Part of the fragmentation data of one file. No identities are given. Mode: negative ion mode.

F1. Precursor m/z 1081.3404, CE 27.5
609.146  100%, 300.027  57%, 271.025  28%, 301.035  25%, 255.030  14%, 610.149  11%, 151.003  6%, 243.030  5%, 178.998  3%, 272.029  2%

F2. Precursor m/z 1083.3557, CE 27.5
300.027  100%, 609.146  92%, 271.025  49%, 255.030  21%, 610.149  11%, 301.032  9%, 243.029  8%, 272.029  4%, 151.003  3%, 178.998  2%

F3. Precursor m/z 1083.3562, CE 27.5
609.146  100%, 300.027  74%, 271.025  41%, 301.035  28%, 255.030  18%, 610.150  12%, 151.003  8%, 243.030  7%, 178.998  4%, 272.029  4%

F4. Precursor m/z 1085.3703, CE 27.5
609.146  100%, 300.027  92%, 301.034  42%, 271.025  40%, 610.149  21%, 255.030  19%, 611.151  9%, 151.003  9%, 243.030  7%, 302.036  6%

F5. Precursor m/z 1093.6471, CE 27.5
277.217  100%, 502.294  99%, 503.297  9%, 78.958  7%, 278.220  6%, 576.331  4%, 242.080  3%, 152.995  2%, 168.042  1%, 224.070  1%

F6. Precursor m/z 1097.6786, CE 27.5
279.233  100%, 504.310  76%, 578.271  8%, 577.269  8%, 280.236  7%, 505.313  7%, 78.958  5%, 80.964  5%, 242.080  2%, 578.349  2%

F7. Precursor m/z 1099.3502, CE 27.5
609.146  100%, 300.028  68%, 271.025  41%, 301.035  28%, 255.030  18%, 610.149  14%, 151.003  8%, 243.030  5%, 178.998  4%, 272.029  4%

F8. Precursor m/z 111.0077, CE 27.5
83.013  100%, 111.008  38%, 55.018  31%, 78.958  11%, 67.018  9%, 71.013  8%, 84.016  4%, 56.021  2%, 83.049  1%, 68.013  1%

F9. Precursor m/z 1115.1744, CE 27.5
521.093  100%, 505.099  68%, 271.025  48%, 316.022  47%, 300.027  45%, 317.030  20%, 301.035  17%, 255.030  15%, 299.020  14%, 287.020  14%

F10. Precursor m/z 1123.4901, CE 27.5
481.257  100%, 245.043  78%, 152.995  67%, 78.958  57%, 253.217  41%, 1123.492  20%, 171.005  18%, 482.260  7%, 96.968  5%, 227.033  5%

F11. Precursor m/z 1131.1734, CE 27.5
505.099  100%, 300.027  97%, 315.015  76%, 271.025  73%, 537.088  69%, 521.094  50%, 301.035  42%, 316.022  39%, 287.020  39%, 151.003  36%

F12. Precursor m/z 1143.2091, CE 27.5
535.109  100%, 331.046  90%, 300.027  78%, 315.051  74%, 316.022  73%, 287.020  50%, 271.025  43%, 178.998  27%, 315.015  22%, 151.003  19%

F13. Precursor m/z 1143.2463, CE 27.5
505.099  100%, 300.027  86%, 271.025  51%, 255.030  30%, 301.034  22%, 243.030  9%, 506.102  9%, 635.162  9%, 284.033  9%, 151.003  6%

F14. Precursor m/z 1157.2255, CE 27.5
300.027  100%, 607.130  83%, 271.025  49%, 301.035  42%, 505.099  38%, 463.088  36%, 255.030  24%, 608.134  8%, 151.003  8%, 243.030  7%

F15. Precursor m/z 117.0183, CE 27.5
73.028  100%, 117.018  11%, 99.007  8%, 74.032  3%, 71.013  2%, 81.033  1%, 59.012  1%

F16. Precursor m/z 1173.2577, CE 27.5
505.099  100%, 300.027  91%, 271.025  57%, 301.035  33%, 255.030  27%, 243.030  10%, 151.003  9%, 506.102  8%, 178.998  4%, 272.029  4%

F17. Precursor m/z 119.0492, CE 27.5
119.049  100%, 65.013  5%, 65.997  5%, 93.033  4%, 92.013  4%, 91.029  3%, 50.002  2%, 68.013  2%, 93.008  2%, 91.054  1%

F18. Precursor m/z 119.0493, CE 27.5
119.049  100%, 65.013  8%, 65.997  5%, 92.013  5%, 91.029  4%, 93.033  4%, 50.002  3%, 93.008  3%, 77.013  3%, 92.024  2%

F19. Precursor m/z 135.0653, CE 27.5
85.028  100%, 71.012  38%, 73.028  34%, 59.012  21%, 81.033  12%, 101.023  10%, 103.039  8%, 89.023  7%, 135.065  7%, 117.055  5%

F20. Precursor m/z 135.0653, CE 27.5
85.028  100%, 71.013  43%, 73.028  32%, 59.013  18%, 81.033  12%, 101.023  11%, 89.023  9%, 103.039  7%, 135.065  6%, 86.032  4%

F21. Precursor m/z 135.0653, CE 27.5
85.028  100%, 71.013  39%, 73.028  30%, 59.013  18%, 81.033  13%, 101.023  11%, 89.023  9%, 135.065  7%, 103.039  7%, 107.049  5%

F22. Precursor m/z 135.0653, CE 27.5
85.028  100%, 71.013  45%, 73.028  25%, 59.013  18%, 81.033  10%, 89.023  7%, 101.023  6%, 135.065  5%, 103.039  4%, 86.032  4%

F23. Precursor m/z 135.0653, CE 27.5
85.028  100%, 71.013  42%, 73.028  32%, 59.012  21%, 81.033  11%, 101.023  9%, 89.023  9%, 135.066  6%, 103.039  6%, 69.033  4%

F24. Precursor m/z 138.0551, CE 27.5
138.055  100%, 123.032  73%, 111.008  22%, 94.037  7%, 108.021  5%, 124.035  5%, 67.018  5%, 69.943  4%, 83.013  3%, 95.049  3%

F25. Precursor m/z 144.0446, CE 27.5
144.045  100%, 102.034  2%, 101.060  1%, 71.013  1%, 81.033  1%, 83.049  1%, 99.044  1%, 87.008  1%, 116.050  1%, 59.013  1%

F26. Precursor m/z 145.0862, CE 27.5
99.080  100%, 145.086  34%, 118.040  17%, 119.024  8%, 100.084  7%, 65.013  6%, 77.013  5%, 65.997  4%, 117.034  3%, 118.029  3%

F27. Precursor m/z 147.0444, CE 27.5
147.044  100%, 65.013  35%, 119.049  29%, 106.040  25%, 59.012  18%, 65.997  17%, 71.013  16%, 121.040  16%, 105.044  13%, 120.019  8%

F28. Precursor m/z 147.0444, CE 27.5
147.044  100%, 65.013  35%, 119.049  29%, 106.040  25%, 59.012  18%, 65.997  17%, 71.013  16%, 121.040  16%, 105.044  13%, 120.019  8%

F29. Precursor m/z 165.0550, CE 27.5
147.044  100%, 119.049  39%, 72.992  37%, 165.055  26%, 148.048  9%, 121.029  5%, 120.052  2%, 101.039  2%, 137.023  2%, 91.054  1%

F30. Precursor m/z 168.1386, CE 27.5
58.028  100%, 125.023  14%, 168.138  6%, 59.032  2%, 153.015  1%, 97.028  1%

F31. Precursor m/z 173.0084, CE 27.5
71.013  100%, 142.998  54%, 93.033  35%, 112.987  32%, 99.008  32%, 124.987  25%, 83.013  11%, 73.028  10%, 173.008  10%, 67.018  8%

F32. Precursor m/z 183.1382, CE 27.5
183.138  100%, 157.051  1%, 156.056  1%, 59.012  1%, 121.065  1%, 124.040  1%

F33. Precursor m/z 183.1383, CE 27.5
183.138  100%, 156.056  1%, 139.076  1%, 157.051  1%, 121.065  1%, 59.012  1%, 112.039  1%, 168.006  1%, 111.007  1%, 124.039  1%

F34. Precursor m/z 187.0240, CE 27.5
71.013  100%, 99.008  45%, 144.044  30%, 125.096  30%, 89.023  26%, 127.003  22%, 187.024  14%, 68.997  13%, 83.013  13%, 59.012  12%

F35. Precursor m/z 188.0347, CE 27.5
144.045  100%, 145.048  8%, 188.035  4%, 161.024  1%

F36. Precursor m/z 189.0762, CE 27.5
129.055  100%, 189.076  47%, 127.075  28%, 99.080  24%, 171.065  7%, 130.058  5%, 145.086  4%, 59.012  2%, 128.079  2%, 57.033  1%

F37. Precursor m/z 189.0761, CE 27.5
129.055  100%, 189.076  42%, 127.075  29%, 99.080  26%, 171.065  6%, 145.086  6%, 130.058  5%, 59.012  2%, 128.079  1%, 57.033  1%

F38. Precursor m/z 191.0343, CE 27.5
121.028  100%, 111.008  12%, 85.028  11%, 191.035  8%, 147.044  7%, 87.008  7%, 122.032  6%, 93.033  3%, 119.049  2%, 59.012  2%

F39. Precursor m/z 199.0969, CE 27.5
155.107  100%, 199.097  21%, 137.096  19%, 72.992  11%, 156.110  7%, 181.087  7%, 83.049  6%, 85.028  4%, 59.012  3%, 65.013  3%

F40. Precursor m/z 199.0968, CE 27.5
155.107  100%, 137.096  10%, 156.111  7%, 199.097  6%, 73.028  3%, 135.081  2%, 85.028  2%, 65.013  1%, 71.012  1%

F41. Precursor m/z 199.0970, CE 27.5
155.107  100%, 137.096  9%, 156.110  8%, 199.097  5%, 73.028  3%, 135.080  1%

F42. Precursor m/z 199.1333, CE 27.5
199.133  100%, 155.107  26%, 85.028  6%, 127.112  4%, 71.049  3%, 65.013  3%, 71.013  2%, 137.096  2%, 125.096  2%, 197.118  2%

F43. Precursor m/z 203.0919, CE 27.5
59.013  100%, 159.044  5%, 175.040  4%, 99.080  4%, 143.070  4%, 97.028  4%, 69.033  4%, 175.076  3%, 71.013  3%, 87.008  2%

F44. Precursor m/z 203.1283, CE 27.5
203.128  100%, 157.122  49%, 71.049  14%, 127.112  10%, 155.107  9%, 97.065  5%, 57.033  4%, 137.096  4%, 158.126  4%, 99.080  3%

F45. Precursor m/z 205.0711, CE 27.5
115.075  100%, 129.055  67%, 72.992  40%, 143.070  36%, 205.071  33%, 99.080  15%, 113.060  7%, 116.078  5%, 159.066  4%, 101.060  3%

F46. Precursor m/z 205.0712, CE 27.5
115.075  100%, 129.055  41%, 205.071  39%, 143.070  34%, 72.992  21%, 99.080  7%, 116.079  6%, 159.066  6%, 101.060  4%, 113.060  4%

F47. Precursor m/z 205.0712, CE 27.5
115.075  100%, 205.071  77%, 129.055  52%, 143.070  47%, 72.992  24%, 99.080  9%, 159.065  8%, 113.060  7%, 116.079  5%, 144.074  2%

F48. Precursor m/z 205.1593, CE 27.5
205.159  100%, 189.128  2%, 115.075  1%

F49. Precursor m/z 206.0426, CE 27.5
130.998  100%, 145.013  59%, 206.043  37%, 87.007  35%, 72.992  29%, 144.006  24%, 59.012  23%, 157.013  21%, 112.987  17%, 71.012  14%

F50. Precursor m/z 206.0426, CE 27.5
130.998  100%, 145.013  59%, 206.043  37%, 87.007  35%, 72.992  29%, 144.006  24%, 59.012  23%, 157.013  21%, 112.987  17%, 71.012  14%

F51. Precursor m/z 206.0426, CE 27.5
130.998  100%, 145.013  67%, 87.008  45%, 59.013  42%, 206.043  39%, 144.006  31%, 117.018  28%, 72.992  26%, 157.014  19%, 112.987  18%

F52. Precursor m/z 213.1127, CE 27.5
137.096  100%, 135.081  22%, 138.100  7%, 213.113  5%, 169.105  4%, 55.018  3%, 57.033  3%, 195.085  3%, 109.065  2%, 183.139  2%

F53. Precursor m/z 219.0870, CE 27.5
129.091  100%, 143.070  55%, 219.087  45%, 72.992  40%, 157.086  28%, 113.096  16%, 127.075  13%, 173.081  8%, 95.085  5%, 59.013  5%

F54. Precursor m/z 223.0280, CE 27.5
223.028  100%, 74.989  16%, 149.009  12%, 93.000  8%, 206.996  5%, 61.987  2%, 75.961  1%, 59.012  1%, 59.966  1%, 150.008  1%

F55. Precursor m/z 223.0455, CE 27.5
85.028  100%, 111.008  44%, 205.035  36%, 223.045  32%, 129.018  25%, 57.033  19%, 71.013  16%, 101.023  13%, 59.013  12%, 83.013  11%

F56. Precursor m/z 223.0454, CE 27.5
85.028  100%, 111.008  46%, 205.035  44%, 223.045  36%, 129.018  34%, 57.033  16%, 101.023  14%, 71.012  14%, 83.013  11%, 59.013  10%

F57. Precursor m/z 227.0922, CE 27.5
72.992  100%, 227.092  34%, 165.091  5%, 152.083  4%, 139.076  4%, 151.076  4%, 75.007  3%, 209.081  2%, 183.138  2%, 138.068  1%

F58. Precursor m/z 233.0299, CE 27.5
59.013  100%, 173.044  22%, 71.012  20%, 129.019  18%, 93.033  16%, 111.007  12%, 85.028  8%, 83.013  7%, 57.033  6%, 99.008  5%

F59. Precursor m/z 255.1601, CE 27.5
73.028  100%, 255.160  50%, 71.013  7%, 181.123  7%, 87.044  4%, 123.080  3%, 193.159  3%, 227.035  3%, 57.033  3%, 133.028  2%

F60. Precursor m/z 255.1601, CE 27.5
73.028  100%, 255.160  50%, 71.013  7%, 181.123  7%, 87.044  4%, 123.080  3%, 193.159  3%, 227.035  3%, 57.033  3%, 133.028  2%

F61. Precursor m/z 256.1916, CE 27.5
74.023  100%, 256.192  36%, 212.201  4%, 241.087  2%, 242.094  2%, 84.044  1%, 75.027  1%, 121.028  1%

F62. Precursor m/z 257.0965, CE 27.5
179.118  100%, 74.023  89%, 223.109  47%, 211.108  32%, 111.055  24%, 110.096  19%, 242.059  12%, 109.040  9%, 180.122  7%, 123.044  6%

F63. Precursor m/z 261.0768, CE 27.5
145.029  100%, 261.077  32%, 117.034  26%, 217.087  7%, 121.028  5%, 146.032  5%, 131.049  3%, 57.033  2%, 119.049  2%, 162.032  2%

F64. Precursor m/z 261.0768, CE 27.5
145.029  100%, 261.077  33%, 117.033  31%, 217.086  8%, 121.028  5%, 146.032  5%, 131.049  4%, 57.033  3%, 119.049  2%, 159.081  2%

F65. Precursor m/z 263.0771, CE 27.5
59.013  100%, 70.997  3%, 71.013  2%, 73.028  2%, 202.802  1%, 101.118  1%

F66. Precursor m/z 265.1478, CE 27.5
96.959  100%, 265.148  76%, 79.956  2%

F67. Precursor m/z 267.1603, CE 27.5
267.160  100%, 179.107  51%, 69.033  36%, 161.023  24%, 57.033  22%, 83.049  18%, 173.045  18%, 133.029  14%, 135.117  14%, 155.107  13%

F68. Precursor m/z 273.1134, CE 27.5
273.113  100%, 122.036  38%, 121.028  21%, 151.039  13%, 137.023  10%, 154.026  8%, 258.090  6%, 151.076  5%, 124.016  4%, 149.024  3%

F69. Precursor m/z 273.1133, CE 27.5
273.113  100%, 121.028  98%, 93.033  11%, 122.037  10%, 151.039  9%, 258.090  6%, 151.075  3%, 149.023  3%, 108.021  2%, 195.066  2%

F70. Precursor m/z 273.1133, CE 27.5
273.113  100%, 122.036  59%, 136.016  11%, 121.028  7%, 124.016  3%, 151.039  2%, 123.040  2%, 258.089  2%, 123.008  1%, 243.066  1%

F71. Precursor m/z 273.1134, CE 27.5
121.028  100%, 273.113  47%, 258.090  38%, 151.039  24%, 93.033  9%, 149.024  6%, 153.018  4%, 95.013  3%, 122.031  3%, 259.093  2%

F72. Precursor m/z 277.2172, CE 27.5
277.217  100%, 59.012  2%, 71.013  1%, 233.227  1%, 259.206  1%

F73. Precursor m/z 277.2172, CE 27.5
277.217  100%, 59.012  1%, 71.013  1%, 259.209  1%

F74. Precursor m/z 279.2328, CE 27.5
279.233  100%, 69.529  1%, 59.013  1%, 261.223  1%

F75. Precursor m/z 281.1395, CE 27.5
239.128  100%, 137.096  42%, 59.013  26%, 57.033  7%, 240.132  7%, 221.118  7%, 119.086  7%, 177.128  7%, 281.141  6%, 161.096  3%

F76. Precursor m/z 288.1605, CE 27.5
288.161  100%, 134.024  39%, 136.039  39%, 135.032  8%, 109.028  6%, 176.035  5%, 108.044  5%, 137.024  2%, 93.033  2%, 123.044  1%

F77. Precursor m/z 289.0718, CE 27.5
109.028  100%, 123.044  82%, 125.023  54%, 289.072  54%, 97.028  34%, 137.023  34%, 151.039  33%, 203.071  25%, 245.082  23%, 121.028  18%

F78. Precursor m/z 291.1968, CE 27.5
291.197  100%, 185.118  15%, 121.101  15%, 125.096  7%, 197.118  3%, 97.065  2%, 209.118  2%, 273.187  2%, 57.033  2%, 93.070  2%

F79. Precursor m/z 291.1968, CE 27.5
291.197  100%, 73.028  62%, 74.032  1%

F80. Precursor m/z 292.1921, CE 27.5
156.138  100%, 221.155  6%, 200.129  6%, 157.142  5%, 236.105  4%, 220.147  3%, 59.013  2%, 71.012  2%, 89.023  1%, 101.023  1%

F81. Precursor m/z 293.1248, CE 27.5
221.154  100%, 236.105  79%, 220.146  47%, 59.013  25%, 71.012  16%, 192.115  8%, 89.023  7%, 205.123  6%, 233.103  5%, 237.110  5%

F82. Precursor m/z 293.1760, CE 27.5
221.154  100%, 236.105  71%, 220.146  50%, 71.013  9%, 205.123  8%, 293.177  8%, 192.115  7%, 222.158  6%, 237.109  5%, 177.091  5%

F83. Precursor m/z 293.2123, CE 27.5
293.212  100%, 113.096  17%, 275.201  5%, 57.033  5%, 171.102  5%, 59.013  4%, 195.138  3%, 139.112  2%, 121.101  2%, 179.107  2%

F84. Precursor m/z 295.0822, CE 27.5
163.039  100%, 119.049  60%, 149.045  45%, 89.023  12%, 164.043  5%, 131.034  3%, 71.013  3%, 120.052  3%, 73.028  2%, 93.033  1%

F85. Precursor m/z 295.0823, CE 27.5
163.039  100%, 119.049  56%, 164.042  5%, 59.012  3%, 120.053  3%, 149.045  2%, 71.013  2%, 93.034  1%, 153.017  1%, 214.899  1%

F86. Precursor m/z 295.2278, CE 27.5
295.228  100%, 195.138  29%, 277.217  26%, 59.012  13%, 71.012  4%, 101.023  3%, 113.096  3%, 183.138  3%, 161.044  3%, 278.221  2%

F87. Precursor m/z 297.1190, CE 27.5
59.012  100%, 89.023  88%, 297.119  67%, 71.013  61%, 135.044  51%, 101.023  49%, 119.034  39%, 113.023  29%, 135.065  28%, 161.045  26%

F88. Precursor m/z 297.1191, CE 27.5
59.013  100%, 89.023  77%, 71.013  65%, 297.119  51%, 101.023  37%, 119.034  34%, 113.023  27%, 179.055  26%, 135.065  20%, 85.028  17%

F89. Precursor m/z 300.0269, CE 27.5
300.027  100%, 271.025  90%, 255.030  40%, 243.030  22%, 272.029  9%, 227.034  7%, 148.016  5%, 199.039  5%, 108.021  4%, 151.003  4%

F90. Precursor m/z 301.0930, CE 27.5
139.039  100%, 121.028  9%, 93.033  8%, 140.042  3%, 123.008  2%, 301.092  1%

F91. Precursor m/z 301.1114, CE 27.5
213.095  100%, 169.105  40%, 195.084  38%, 151.003  18%, 74.990  18%, 120.995  13%, 179.107  12%, 301.110  7%, 178.998  6%, 121.029  6%

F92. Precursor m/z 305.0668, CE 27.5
125.023  100%, 305.067  84%, 137.023  34%, 179.034  25%, 165.018  24%, 167.034  23%, 139.039  23%, 219.066  19%, 109.028  17%, 221.045  9%

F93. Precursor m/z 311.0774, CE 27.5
149.045  100%, 89.023  39%, 135.044  37%, 179.034  16%, 131.034  8%, 71.013  7%, 73.028  5%, 163.039  5%, 119.049  5%, 87.007  4%

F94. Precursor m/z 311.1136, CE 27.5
59.013  100%, 149.045  18%, 223.061  5%, 89.023  4%, 135.044  4%, 71.012  3%, 149.025  3%, 179.034  3%, 164.047  2%, 101.023  2%

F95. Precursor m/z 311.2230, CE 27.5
311.223  100%, 293.212  26%, 59.013  14%, 211.133  14%, 149.045  8%, 197.118  6%, 129.091  6%, 181.122  5%, 171.102  4%, 193.122  4%

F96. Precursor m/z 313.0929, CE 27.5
109.028  100%, 110.032  3%, 108.021  1%

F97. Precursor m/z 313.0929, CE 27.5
109.028  100%, 110.032  2%, 108.021  1%

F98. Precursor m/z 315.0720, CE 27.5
108.020  100%, 315.072  100%, 152.011  62%, 153.018  54%, 109.028  42%, 71.013  2%, 165.019  2%, 85.028  2%, 154.021  2%, 151.039  2%

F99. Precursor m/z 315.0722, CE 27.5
315.072  100%, 108.021  79%, 152.011  54%, 153.018  38%, 109.029  26%, 165.019  2%, 85.028  2%, 151.039  2%, 70.994  2%, 123.008  1%

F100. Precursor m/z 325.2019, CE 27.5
325.202  100%, 197.118  89%, 211.134  51%, 109.065  42%, 59.013  22%, 71.049  10%, 169.122  9%, 57.033  8%, 83.049  8%, 289.181  8%

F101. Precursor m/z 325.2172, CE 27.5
163.112  100%, 149.096  91%, 325.218  88%, 183.011  24%, 164.115  6%, 150.100  5%, 59.012  4%, 184.019  2%, 216.009  1%

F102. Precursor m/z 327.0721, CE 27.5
123.044  100%, 149.045  98%, 195.029  40%, 151.039  34%, 133.029  32%, 89.023  30%, 165.039  26%, 177.019  23%, 135.044  9%, 131.034  8%

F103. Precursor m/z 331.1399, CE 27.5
155.107  100%, 199.097  54%, 137.096  7%, 331.139  5%, 156.110  5%, 73.028  3%, 200.101  3%, 150.031  3%, 151.003  3%, 303.051  2%

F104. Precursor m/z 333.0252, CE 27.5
289.035  100%, 125.023  23%, 151.003  13%, 135.044  10%, 137.023  9%, 83.012  8%, 109.029  8%, 57.033  8%, 290.038  8%, 175.039  7%

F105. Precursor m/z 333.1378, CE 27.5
102.985  100%, 58.995  13%, 120.995  8%, 163.006  5%, 59.013  3%, 139.112  3%, 103.989  2%, 74.990  1%

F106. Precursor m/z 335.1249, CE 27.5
210.040  100%, 166.050  95%, 335.125  19%, 108.044  16%, 94.065  14%, 161.024  12%, 138.055  8%, 120.045  8%, 122.024  7%, 150.055  7%

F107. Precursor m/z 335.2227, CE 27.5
335.223  100%, 99.044  22%, 137.096  15%, 97.065  10%, 167.107  10%, 119.086  7%, 57.033  7%, 69.033  7%, 181.086  5%, 83.049  4%

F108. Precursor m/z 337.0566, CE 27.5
173.045  100%, 125.023  50%, 153.018  47%, 93.033  35%, 163.039  27%, 119.049  25%, 137.023  25%, 139.003  25%, 337.057  24%, 141.018  21%

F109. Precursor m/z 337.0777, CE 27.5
337.077  100%, 174.016  25%, 71.013  13%, 157.013  10%, 113.995  10%, 87.007  9%, 59.013  8%, 277.056  8%, 115.003  7%, 85.028  6%

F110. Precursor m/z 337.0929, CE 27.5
173.045  100%, 93.033  49%, 119.049  22%, 163.039  20%, 67.018  7%, 111.044  7%, 137.023  6%, 71.013  5%, 155.034  4%, 174.048  4%

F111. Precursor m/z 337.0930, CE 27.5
163.039  100%, 119.049  65%, 191.055  41%, 173.045  12%, 93.033  8%, 337.093  5%, 85.028  5%, 111.044  4%, 164.043  3%, 155.034  2%

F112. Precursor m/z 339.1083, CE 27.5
135.044  100%, 136.047  4%, 134.037  2%, 309.077  1%, 324.099  1%

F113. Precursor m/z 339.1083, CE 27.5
135.044  100%, 136.047  4%, 134.036  2%, 309.078  1%

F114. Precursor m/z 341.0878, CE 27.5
179.034  100%, 135.044  99%, 341.086  11%, 59.013  5%, 180.038  4%, 134.036  4%, 136.047  4%, 71.012  3%, 89.023  3%, 137.023  2%

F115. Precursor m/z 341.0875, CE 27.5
193.050  100%, 134.036  89%, 59.012  13%, 89.023  12%, 71.013  10%, 149.060  10%, 117.034  9%, 147.029  7%, 178.026  7%, 135.044  6%

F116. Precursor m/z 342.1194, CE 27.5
138.055  100%, 59.013  14%, 123.032  8%, 342.119  7%, 180.066  5%, 139.059  3%, 68.013  3%, 300.109  2%, 71.013  1%, 152.071  1%

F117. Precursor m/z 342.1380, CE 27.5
213.095  100%, 169.105  44%, 195.084  39%, 179.107  15%, 214.098  8%, 142.008  5%, 152.029  4%, 116.016  3%, 170.109  2%, 196.088  2%

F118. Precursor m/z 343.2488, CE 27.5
343.249  100%, 171.102  31%, 225.149  15%, 193.123  11%, 99.080  6%, 243.160  6%, 121.101  4%, 211.133  3%, 59.013  3%, 293.213  2%

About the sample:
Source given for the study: Dioscorea bulbifera
Mass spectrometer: Q Exactive
Title: Reference metabolome of Dioscorea bulbifera, several tissues, redundant spectra removed
